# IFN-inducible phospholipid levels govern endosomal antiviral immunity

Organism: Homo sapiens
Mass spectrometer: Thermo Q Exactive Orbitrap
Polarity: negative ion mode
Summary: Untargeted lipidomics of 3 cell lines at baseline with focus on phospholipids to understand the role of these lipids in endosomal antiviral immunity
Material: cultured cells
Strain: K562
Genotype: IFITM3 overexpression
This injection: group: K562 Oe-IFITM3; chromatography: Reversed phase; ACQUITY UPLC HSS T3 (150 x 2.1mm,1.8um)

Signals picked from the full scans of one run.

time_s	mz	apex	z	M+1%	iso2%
280	313.182	7.2e3	-	-	-
280	790.599	4.1e3	-	-	-
281	365.219	8.4e3	-	-	-
281	246.982	6.2e3	-	-	-
281	209.094	4.7e3	-	-	-
282	379.235	2.0e4	1	23	-
282	249.079	4.0e3	-	-	-
282	228.161	3.9e3	-	-	-
282	341.282	3.8e3	-	-	-
282	309.147	4.4e3	-	-	-
283	195.114	4.7e3	-	-	-
283	255.089	4.2e3	-	-	-
283	164.083	1.6e4	-	-	-
283	397.110	5.1e3	-	-	-
284	385.966	6.6e3	-	-	-
284	233.868	4.8e3	-	-	-
284	209.005	4.5e3	-	-	-
284	381.011	4.0e3	-	-	-
284	255.248	5.8e3	-	-	-
284	342.130	4.3e3	-	-	-
285	191.094	5.2e3	-	-	-
285	255.161	5.1e3	-	-	-
285	240.970	4.3e3	-	-	-
285	169.062	4.1e3	-	-	-
285	366.995	4.0e3	-	-	-
285	1365.976	5.4e3	-	-	-
285	225.008	5.4e3	-	-	-
285	1380.996	4.8e3	-	-	-
285	445.201	4.5e3	-	-	-
285	459.204	3.7e3	-	-	-
285	314.970	3.7e3	-	-	-
286	395.245	4.0e3	-	-	-
286	847.630	4.0e3	-	-	-
286	174.067	3.9e3	-	-	-
286	307.160	1.9e4	1	31	-
286	222.125	4.5e3	-	-	-
286	198.114	3.7e3	-	-	-
287	399.277	6.7e3	-	-	-
287	155.874	5.8e3	-	-	-
287	325.313	4.0e3	-	-	-
288	383.136	3.9e3	-	-	-
289	161.913	2.8e4	-	-	-
289	174.861	1.9e4	-	-	-
289	296.224	1.4e4	-	-	-
289	176.859	1.3e4	-	-	-
289	237.917	1.0e4	-	-	-
289	176.895	9.7e3	-	-	-
289	311.224	8.7e3	-	-	-
289	243.161	8.3e3	-	-	-
289	315.895	8.1e3	-	-	-
289	453.118	8.0e3	-	-	-
289	172.830	8.0e3	-	-	-
289	250.145	7.9e3	-	-	-
289	202.983	7.7e3	-	-	-
289	307.079	7.1e3	-	-	-
289	212.104	6.3e3	-	-	-
289	205.160	6.0e3	-	-	-
289	236.871	5.6e3	-	-	-
289	289.088	5.6e3	-	-	-
289	621.364	5.2e3	-	-	-
289	351.219	5.1e3	-	-	-
289	448.140	5.1e3	-	-	-
289	1265.984	5.0e3	-	-	-
289	153.055	4.7e3	-	-	-
289	157.098	4.4e3	-	-	-
289	208.950	4.1e3	-	-	-
290	316.891	3.7e4	1	29	-
290	309.154	3.6e4	1	20	-
290	180.859	3.3e4	-	-	-
290	385.109	3.2e4	-	-	-
290	423.139	3.1e4	-	-	-
290	216.854	2.8e4	-	-	-
290	150.067	2.6e4	-	-	-
290	363.126	2.5e4	-	-	-
290	428.093	2.5e4	-	-	-
290	429.156	2.4e4	-	-	-
290	421.039	2.4e4	-	-	-
290	177.860	2.1e4	-	-	-
290	442.109	2.1e4	-	-	-
290	441.112	2.1e4	-	-	-
290	415.140	2.0e4	-	-	-
290	585.293	2.0e4	-	-	-
290	178.859	2.0e4	-	-	-
290	183.103	2.0e4	-	-	-
290	409.123	1.8e4	-	-	-
290	523.115	1.8e4	-	-	-
290	182.861	1.6e4	-	-	-
290	524.113	1.5e4	-	-	-
290	366.101	1.5e4	-	-	-
290	349.131	1.4e4	-	-	-
290	150.889	1.4e4	-	-	-
290	359.086	1.4e4	-	-	-
290	210.849	1.4e4	-	-	-
290	447.114	1.4e4	-	-	-
290	197.155	1.3e4	-	-	-
290	212.850	1.3e4	-	-	-
290	243.197	1.2e4	-	-	-
290	201.859	1.2e4	-	-	-
290	206.851	1.2e4	-	-	-
290	170.833	1.2e4	-	-	-
290	385.098	1.2e4	-	-	-
290	179.860	1.1e4	-	-	-
290	1479.987	1.1e4	-	-	-
290	371.164	1.1e4	-	-	-
290	467.112	1.1e4	-	-	-
290	267.198	1.1e4	-	-	-
290	180.856	9.6e3	-	-	-
290	182.856	9.6e3	-	-	-
290	377.163	9.3e3	-	-	-
290	464.129	9.2e3	-	-	-
290	239.068	9.2e3	-	-	-
290	209.850	8.5e3	-	-	-
290	217.854	8.5e3	-	-	-
290	235.134	7.9e3	-	-	-
290	253.182	7.9e3	-	-	-
290	199.098	7.7e3	-	-	-
290	211.063	6.8e3	-	-	-
290	201.113	6.3e3	-	-	-
290	208.849	6.2e3	-	-	-
290	192.911	5.9e3	-	-	-
290	461.154	5.4e3	-	-	-
290	195.077	4.8e3	-	-	-
291	164.083	1.5e4	-	-	-
291	305.141	1.4e4	-	-	-
291	270.217	1.4e4	-	-	-
291	211.171	1.3e4	-	-	-
291	258.902	1.2e4	-	-	-
291	183.139	1.2e4	-	-	-
291	310.240	9.9e3	-	-	-
291	407.161	9.2e3	-	-	-
291	239.914	9.1e3	-	-	-
291	284.196	8.6e3	-	-	-
291	237.150	8.1e3	-	-	-
291	179.857	8.0e3	-	-	-
291	293.250	7.4e3	-	-	-
291	162.934	6.5e3	-	-	-
291	213.114	6.3e3	-	-	-
291	1365.976	6.2e3	-	-	-
291	204.904	6.2e3	-	-	-
291	256.201	6.1e3	-	-	-
291	192.103	6.0e3	-	-	-
291	236.105	5.4e3	-	-	-
291	170.082	5.1e3	-	-	-
291	315.255	4.9e3	-	-	-
291	223.171	4.6e3	-	-	-
291	196.902	4.3e3	-	-	-
293	473.220	8.5e3	-	-	-
293	181.087	4.8e3	-	-	-
293	167.107	4.6e3	-	-	-
294	299.160	1.7e4	-	-	-
294	255.247	5.8e3	-	-	-
294	295.265	4.8e3	-	-	-
295	236.141	5.1e3	-	-	-
295	178.966	4.2e3	-	-	-
295	250.121	4.1e3	-	-	-
295	352.979	4.1e3	-	-	-
295	385.966	4.3e3	-	-	-
295	848.640	4.2e3	-	-	-
295	176.930	4.1e3	-	-	-
295	227.196	4.0e3	-	-	-
295	398.984	3.7e3	-	-	-
296	371.950	4.8e3	-	-	-
296	248.141	4.1e3	-	-	-
296	331.001	4.1e3	-	-	-
296	207.114	4.0e3	-	-	-
296	211.098	3.7e3	-	-	-
296	221.964	3.7e3	-	-	-
296	160.977	4.3e3	-	-	-
296	311.137	4.0e3	-	-	-
297	271.942	6.5e3	-	-	-
297	752.563	4.3e3	-	-	-
297	309.281	4.2e3	-	-	-
298	328.986	4.0e3	-	-	-
299	150.067	1.7e4	-	-	-
299	296.261	3.8e3	-	-	-
299	300.153	1.1e4	-	-	-
299	358.207	7.7e3	-	-	-
299	355.113	7.1e3	-	-	-
299	282.959	6.2e3	-	-	-
299	379.194	4.1e3	-	-	-
300	207.139	7.6e3	-	-	-
300	383.136	5.7e3	-	-	-
300	195.103	5.1e3	-	-	-
300	316.980	4.7e3	-	-	-
300	288.949	3.9e3	-	-	-
301	355.251	5.9e3	-	-	-
301	242.185	5.2e3	-	-	-
301	181.947	4.4e3	-	-	-
301	185.911	4.0e3	-	-	-
301	562.959	4.6e3	-	-	-
301	255.089	4.4e3	-	-	-
301	234.970	3.8e3	-	-	-
301	206.981	3.7e3	-	-	-
301	165.103	4.1e3	-	-	-
301	255.223	3.7e3	-	-	-
302	150.067	1.7e4	-	-	-
302	299.082	7.5e3	-	-	-
302	171.027	5.0e3	-	-	-
302	194.082	1.4e4	-	-	-
302	365.142	1.1e4	-	-	-
